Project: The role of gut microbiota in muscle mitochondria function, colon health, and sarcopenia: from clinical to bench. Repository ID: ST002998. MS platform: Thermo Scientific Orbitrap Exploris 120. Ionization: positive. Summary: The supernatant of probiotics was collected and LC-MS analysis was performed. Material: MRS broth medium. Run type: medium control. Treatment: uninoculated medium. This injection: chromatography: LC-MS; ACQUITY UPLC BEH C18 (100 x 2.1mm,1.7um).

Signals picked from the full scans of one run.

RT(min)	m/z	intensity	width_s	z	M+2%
3.17	191.1	1.3e6	3	-	-
3.17	650.3	9.0e5	2	1	-
3.17	385.2	8.8e5	3	-	-
3.17	624.3	8.8e5	3	-	-
3.17	586.3	7.9e5	3	1	-
3.17	634.3	7.8e5	3	1	-
3.17	181.1	7.7e5	5	-	-
3.17	259.1	7.3e5	5	-	-
3.17	293.1	7.3e5	3	-	-
3.17	373.3	6.9e5	5	-	-
3.17	688.3	6.3e5	2	-	-
3.18	508.2	4.5e6	3	-	-
3.18	620.3	3.0e6	3	1	9
3.18	315.1	2.8e6	4	1	21
3.18	332.1	2.8e6	5	1	7
3.18	810.4	1.7e6	3	1	16
3.18	466.2	1.4e6	5	1	-
3.18	338.1	1.0e6	3	1	-
3.18	582.3	9.8e5	3	1	-
3.18	546.2	7.5e5	3	-	-
3.19	674.4	5.7e6	4	1	9
3.19	712.3	4.1e6	4	1	16
3.19	173.1	3.0e6	4	-	-
3.19	198.1	3.0e6	3	1	-
3.19	428.2	2.2e6	3	1	-
3.19	497.3	1.3e6	3	-	-
3.19	183.1	1.2e6	4	-	-
3.19	213.1	1.1e6	4	-	-
3.19	242.1	9.3e5	5	-	-
3.19	387.3	7.1e5	5	-	-
3.19	391.2	7.0e5	3	-	-
3.19	750.3	6.5e5	5	-	-
3.19	1162.6	5.8e5	3	1	-
3.19	454.3	5.5e5	3	-	-
3.20	245.2	3.9e6	3	1	-
3.20	230.1	3.4e6	3	-	-
3.20	464.2	3.3e6	3	1	-
3.20	184.1	3.3e6	3	1	-
3.20	200.1	2.9e6	3	1	-
3.20	221.1	2.7e6	3	1	-
3.20	502.2	1.7e6	3	-	-
3.20	189.1	1.5e6	5	-	-
3.20	506.1	1.1e6	3	1	-
3.20	1124.6	1.0e6	3	1	23
3.20	100.1	6.1e5	4	-	-
3.20	540.2	5.8e5	3	1	-
3.20	673.3	5.6e5	3	-	-
3.20	711.3	5.6e5	3	-	-
3.20	268.1	5.5e5	3	-	-
3.22	161.1	8.5e6	3	1	-
3.22	276.1	6.6e6	6	-	-
3.22	127.0	5.9e6	3	-	-
3.22	381.2	4.1e6	4	1	12
3.22	603.3	3.2e6	4	1	8
3.22	601.2	2.8e6	3	1	-
3.22	751.4	2.7e6	5	1	11
3.22	468.2	2.6e6	3	1	-
3.22	430.2	2.6e6	3	-	-
3.22	422.2	1.8e6	4	-	-
3.22	303.2	1.7e6	5	1	-
3.22	437.2	1.1e6	3	-	-
3.22	919.4	9.9e5	4	1	-
3.22	419.1	9.6e5	4	1	21
3.22	275.1	8.3e5	3	-	-
3.22	190.1	6.3e5	4	-	-
3.22	214.1	5.6e5	3	-	-
3.22	265.1	5.4e5	3	1	-
3.23	343.1	8.4e6	3	1	-
3.23	305.1	7.9e6	3	-	-
3.23	563.3	7.6e6	4	1	11
3.23	525.3	5.1e6	3	1	5
3.23	255.2	4.0e6	6	-	-
3.23	341.1	2.2e6	4	1	-
3.23	511.3	1.7e6	3	1	-
3.23	248.1	1.5e6	3	-	-
3.23	766.3	1.3e6	3	1	17
3.23	337.2	1.3e6	3	-	-
3.23	174.1	9.9e5	5	-	-
3.23	881.4	7.6e5	4	1	-
3.23	180.1	7.1e5	7	-	-
3.23	728.4	6.5e5	3	1	-
3.24	351.2	6.2e6	3	1	2
3.24	616.2	5.6e6	3	1	13
3.24	277.1	4.2e6	3	1	-
3.24	191.1	4.2e6	3	-	-
3.24	578.3	4.1e6	3	1	13
3.24	691.3	3.5e6	3	1	13
3.24	215.1	3.1e6	7	-	-
3.24	389.1	2.7e6	3	1	-
3.24	653.4	1.9e6	3	1	-
3.24	131.1	1.8e6	4	-	-
3.24	177.1	1.7e6	3	-	-
3.24	224.1	1.5e6	4	-	-
3.24	444.2	1.4e6	5	-	-
3.24	167.1	1.3e6	3	-	-
3.24	542.2	1.3e6	3	1	14
3.24	504.2	1.3e6	3	-	-
3.24	575.3	1.2e6	3	-	-
3.24	482.2	1.2e6	5	-	-
3.24	863.4	9.8e5	5	1	-
3.24	624.3	9.6e5	4	1	-
3.24	359.3	9.3e5	3	-	-
3.24	231.1	8.1e5	3	-	-
3.24	412.2	6.5e5	5	-	-
3.24	283.1	6.1e5	3	-	-
3.24	206.1	6.0e5	4	-	-
3.24	104.1	5.9e5	4	-	-
3.24	310.1	5.9e5	14	-	-
3.24	148.1	5.9e5	4	-	-
3.24	374.2	5.6e5	5	-	-
3.25	306.0	3.0e6	3	1	-
3.25	300.1	6.7e5	3	-	-
3.26	346.1	3.2e6	3	-	-
3.26	677.3	1.5e6	3	1	-
3.26	435.2	1.1e6	3	1	-
3.26	639.3	5.3e5	5	-	-
3.27	491.2	3.2e6	3	1	-
3.27	796.4	2.8e6	3	1	18
3.27	758.4	2.6e6	5	1	13
3.27	257.2	1.7e6	4	-	-
3.27	764.3	9.5e5	5	-	-
3.27	529.2	8.6e5	3	1	-
3.27	829.4	7.7e5	5	1	-
3.27	286.1	7.7e5	4	-	-
3.27	326.2	6.6e5	7	-	-
3.29	169.3	1.9e6	3	-	-
3.29	468.2	1.8e6	3	1	27
3.29	430.2	1.4e6	3	-	-
3.29	630.2	1.2e6	3	1	16
3.29	592.3	8.7e5	3	1	-
3.30	608.3	6.7e6	3	1	-
3.30	431.2	4.9e6	3	1	-
3.30	397.2	4.8e6	3	1	-
3.30	620.3	4.7e6	3	1	-
3.30	582.3	3.5e6	3	1	-
3.30	359.3	3.4e6	3	-	-
3.30	209.1	2.7e6	3	1	28
3.30	393.2	2.5e6	3	1	-
3.30	328.1	1.9e6	7	-	-
3.30	686.4	1.9e6	3	1	-
3.30	194.1	1.7e6	7	-	-
3.30	400.2	1.5e6	3	-	-
3.30	836.4	1.4e6	3	1	-
3.30	450.2	1.4e6	3	-	-
3.30	438.2	1.3e6	6	1	-
3.30	471.3	1.3e6	3	1	-
3.30	84.1	1.2e6	4	-	-
3.30	576.3	1.1e6	3	1	-
3.30	488.2	1.0e6	3	1	-
3.30	422.2	9.7e5	3	1	-
3.30	646.3	9.6e5	5	1	26
3.30	274.1	8.5e5	9	-	-
3.30	549.2	8.4e5	7	-	-
3.30	726.4	8.4e5	5	-	-
3.30	130.1	7.7e5	3	-	-
3.30	748.3	7.5e5	3	-	-
3.30	614.2	7.4e5	4	-	-
3.30	531.3	7.4e5	3	1	-
3.30	707.3	6.5e5	5	1	-
3.30	230.1	6.4e5	3	-	-
3.30	265.1	6.0e5	3	-	-
3.30	569.2	5.8e5	3	-	-
3.30	321.2	5.4e5	3	-	-
3.32	556.3	6.7e6	3	1	-
3.32	440.2	3.8e6	5	1	-
3.32	258.1	3.8e6	3	-	-
3.32	267.1	3.6e6	3	1	-
3.32	509.2	3.0e6	3	1	-
3.32	329.2	2.4e6	5	1	-
3.32	383.1	1.6e6	4	-	-
3.32	578.3	1.6e6	3	-	-
3.32	717.3	1.2e6	3	-	-
3.32	296.1	1.0e6	3	-	-
3.32	478.2	8.2e5	6	1	-
3.32	679.3	7.6e5	3	1	-
3.32	345.2	5.8e5	5	-	-
3.33	305.1	1.2e6	4	-	-
3.33	195.1	7.9e5	5	-	-
3.34	216.1	2.2e6	3	-	-
3.34	445.2	1.4e6	3	-	-
3.34	256.1	1.4e6	4	-	-
3.34	483.2	1.3e6	4	1	23
3.34	190.1	5.5e5	5	-	-
3.35	1025.6	3.4e6	3	1	17
3.35	566.2	3.1e6	3	1	-
3.35	207.1	3.0e6	3	1	-
3.35	272.1	2.1e6	3	1	-
3.35	337.2	1.8e6	5	1	-
3.35	143.1	1.7e6	3	-	-
3.35	168.1	1.3e6	5	-	-
3.35	1063.5	1.1e6	2	1	-
3.35	528.3	1.0e6	4	-	-
3.35	377.2	9.1e5	4	-	-
3.35	644.3	8.3e5	4	1	-
3.35	291.2	8.1e5	3	-	-
3.35	213.1	7.9e5	5	-	-
3.35	301.2	6.7e5	7	-	-
3.35	676.3	6.5e5	3	-	-
3.35	451.2	6.5e5	3	-	-
3.35	606.3	6.2e5	3	1	-
3.35	182.1	6.0e5	5	-	-
3.35	402.2	5.6e5	3	-	-
3.36	283.1	7.6e6	3	1	-
3.36	262.1	6.5e6	5	1	6
3.36	588.3	6.3e6	3	1	-
3.36	766.9	4.4e6	3	1	-
3.36	767.4	3.8e6	3	1	-
3.36	408.2	3.8e6	3	-	-
3.36	711.4	3.2e6	3	1	-
3.36	711.9	2.8e6	3	-	-
3.36	346.2	2.4e6	3	1	-
3.36	730.4	1.5e6	3	1	-
3.36	275.0	1.3e6	2	-	-
3.36	244.1	1.3e6	3	-	-
3.36	344.1	1.2e6	5	-	-
3.36	730.9	1.2e6	3	-	-
3.36	558.3	1.1e6	4	1	-
3.36	417.2	8.4e5	3	-	-
3.36	775.9	8.3e5	3	-	-
3.36	775.4	8.0e5	3	-	-
3.36	562.3	7.9e5	3	-	-
3.36	786.4	7.8e5	3	-	-
3.36	584.3	7.7e5	3	-	-
3.36	749.4	7.6e5	3	1	-
3.36	456.3	7.3e5	3	-	-
3.36	622.2	7.1e5	5	1	-
3.36	318.1	6.9e5	5	-	-
3.36	739.4	6.7e5	3	1	-
3.36	505.2	6.7e5	3	-	-
3.36	765.4	6.7e5	3	-	-
3.36	665.4	6.0e5	3	1	-
3.36	613.3	5.5e5	4	-	-
3.36	219.1	5.4e5	3	-	-
3.37	196.1	3.3e6	3	-	-
3.37	353.1	2.7e6	3	1	-
3.37	253.1	2.2e6	3	-	-
3.37	237.1	2.2e6	3	-	-
3.37	360.2	1.5e6	5	1	-
3.37	367.1	1.5e6	7	1	20
3.37	315.2	1.5e6	3	-	-
3.37	501.3	1.5e6	3	-	-
3.37	204.1	1.2e6	3	-	-
3.37	101.1	1.1e6	3	-	-
3.37	242.1	1.1e6	2	1	-
3.37	859.4	1.0e6	3	-	-
3.37	228.1	7.9e5	3	-	-
3.37	311.1	7.5e5	3	-	-
3.37	278.1	6.7e5	4	-	-
3.37	314.1	6.3e5	7	-	-
3.37	610.3	6.2e5	4	-	-
3.37	259.1	6.1e5	3	-	-
3.37	260.2	5.7e5	5	-	-
3.37	493.2	5.5e5	3	-	-
3.38	821.4	5.4e6	3	1	13
3.38	789.4	2.3e6	3	-	-
3.38	320.2	2.3e6	3	1	-
3.38	722.4	1.9e6	3	-	-
3.38	446.2	1.7e6	3	1	-
3.38	777.9	1.6e6	2	-	-
3.38	722.9	1.6e6	2	-	-
3.38	865.4	1.5e6	2	-	-
3.38	191.0	1.4e6	2	-	-
3.38	302.1	1.4e6	3	-	-
3.38	734.3	1.3e6	2	-	-
3.38	778.4	1.2e6	2	-	-
3.38	316.2	1.0e6	3	-	-
3.38	323.2	9.3e5	3	1	14
3.38	175.1	7.4e5	7	-	-
3.38	257.1	7.1e5	3	-	-
3.38	818.4	5.8e5	2	-	-
3.38	1047.5	5.4e5	3	-	-
3.38	231.1	5.4e5	2	-	-
3.38	744.4	5.3e5	3	1	-
3.41	225.0	4.1e6	3	-	-
3.41	307.0	1.2e6	5	-	-
3.41	247.0	6.0e5	3	-	-
3.43	90.1	8.1e6	4	-	-
3.43	573.1	7.0e6	3	-	-
3.43	322.0	6.6e6	3	-	-
3.43	491.1	6.1e6	2	-	-
3.43	256.0	5.7e6	3	-	-
3.43	404.0	5.7e6	3	-	-
3.43	245.1	5.0e6	3	-	-
3.43	655.1	5.0e6	3	-	-
3.43	409.1	4.9e6	2	-	-
3.43	486.0	4.8e6	3	-	-
3.43	737.1	4.6e6	3	-	-
3.43	602.1	2.5e6	3	-	-
3.43	720.0	2.4e6	3	-	-
3.43	802.0	2.1e6	3	-	-
3.43	638.0	1.9e6	3	-	-
3.43	775.5	1.4e6	3	-	-
3.43	502.0	1.3e6	3	-	-
3.43	693.5	1.3e6	4	-	-
3.43	804.5	1.0e6	5	-	-
3.43	606.5	8.6e5	3	-	-
3.43	174.0	8.3e5	2	-	-
3.43	612.0	7.4e5	6	-	-
3.43	526.0	7.3e5	3	-	-
3.44	732.0	7.2e6	3	1	-
3.44	925.0	6.5e6	3	1	11
3.44	790.0	6.3e6	3	1	8
3.44	814.0	6.2e6	3	1	-
3.44	872.0	4.9e6	3	1	-
3.44	582.5	4.9e6	3	-	-
3.44	1007.0	4.1e6	3	1	-
3.44	896.0	3.8e6	3	1	-
3.44	541.5	3.8e6	3	-	-
3.44	664.5	3.7e6	3	1	-
3.44	691.0	3.6e6	3	1	-
3.44	623.5	3.6e6	3	-	-
3.44	705.5	3.5e6	3	-	-
3.44	676.5	2.8e6	2	-	-
3.44	773.0	2.8e6	3	1	-
3.44	717.5	2.8e6	3	-	-
3.44	978.0	2.5e6	3	-	-
3.44	954.0	2.5e6	3	1	-
3.44	799.5	2.4e6	3	-	-
3.44	756.0	2.4e6	3	-	-
3.44	594.5	2.3e6	2	-	-
3.44	553.5	2.2e6	3	-	-
3.44	855.0	2.2e6	3	-	-
3.44	758.5	2.1e6	2	-	-
3.44	828.5	2.1e6	3	-	-
3.44	787.5	2.0e6	3	-	-
3.44	635.5	2.0e6	3	-	-
3.44	908.0	1.8e6	3	-	-
3.44	840.5	1.7e6	3	-	-
3.44	1036.1	1.7e6	3	-	-
3.44	747.0	1.6e6	3	-	-
3.44	729.5	1.6e6	3	-	-
3.44	884.0	1.5e6	3	-	-
3.44	920.0	1.5e6	3	-	-
3.44	1089.0	1.4e6	3	-	-
3.44	990.0	1.4e6	3	-	-
3.44	881.5	1.4e6	2	-	-
3.44	688.5	1.3e6	3	-	-
3.44	145.0	1.3e6	6	-	-
3.44	852.5	1.2e6	3	-	-
3.44	665.0	1.1e6	3	-	-
3.44	770.5	1.1e6	4	-	-
3.44	565.5	1.0e6	3	-	-
3.44	647.5	1.0e6	3	-	-
3.44	937.0	1.0e6	3	-	-
3.44	1113.0	1.0e6	4	-	-
3.44	829.0	9.8e5	3	-	-
3.44	624.0	9.7e5	3	-	-
3.44	776.0	9.3e5	2	-	-
3.44	718.0	9.2e5	3	-	-
3.44	1019.0	7.9e5	2	-	-
3.44	554.0	7.9e5	3	-	-
3.44	823.4	7.0e5	2	-	-
3.44	858.0	6.6e5	3	-	-
3.44	894.0	6.6e5	3	-	-
3.44	1004.5	6.3e5	3	-	-
3.44	636.0	6.2e5	3	-	-
3.44	853.0	5.8e5	3	-	-
3.45	867.0	8.2e6	4	1	-
3.45	527.0	5.6e6	3	1	-
3.45	609.0	4.5e6	3	1	-
3.45	949.0	4.0e6	4	1	-
3.45	662.0	3.3e6	3	-	-
3.45	580.0	3.1e6	4	-	-
3.45	744.0	3.0e6	4	1	-
3.45	568.5	3.0e6	3	-	-
3.45	890.9	2.4e6	4	-	-
3.45	1031.0	2.2e6	3	1	-
3.45	609.5	2.2e6	3	-	-
3.45	826.0	2.2e6	4	1	-
3.45	691.5	2.1e6	3	-	-
3.45	715.0	1.9e6	3	-	-
3.45	732.5	1.9e6	3	1	-
3.45	674.0	1.9e6	4	-	-
3.45	773.5	1.8e6	4	-	-
3.45	797.0	1.8e6	3	-	-
3.45	498.0	1.8e6	5	-	-
3.45	838.0	1.7e6	4	-	-
3.45	580.5	1.7e6	4	-	-
3.45	473.0	1.7e6	5	-	-
3.45	527.5	1.6e6	3	-	-
3.45	391.0	1.5e6	4	-	-
3.45	632.9	1.5e6	4	-	-
3.45	592.0	1.5e6	5	-	-
3.45	802.5	1.3e6	3	-	-
3.45	972.9	1.3e6	5	-	-
3.45	583.0	1.3e6	3	-	-
3.45	75.4	1.2e6	3	-	-
3.45	879.0	1.2e6	3	-	-
3.45	255.0	1.2e6	5	-	-
3.45	1002.0	1.2e6	3	-	-
3.45	867.5	1.2e6	3	-	-
3.45	908.5	9.8e5	4	-	-
3.45	931.9	9.2e5	3	-	-
3.45	788.0	9.1e5	3	-	-
3.45	978.5	8.9e5	3	-	-
3.45	849.9	8.8e5	5	-	-
3.45	937.5	7.8e5	4	-	-
3.45	1054.9	7.7e5	3	-	-
3.45	884.5	6.3e5	3	-	-
3.45	78.1	6.2e5	3	-	-
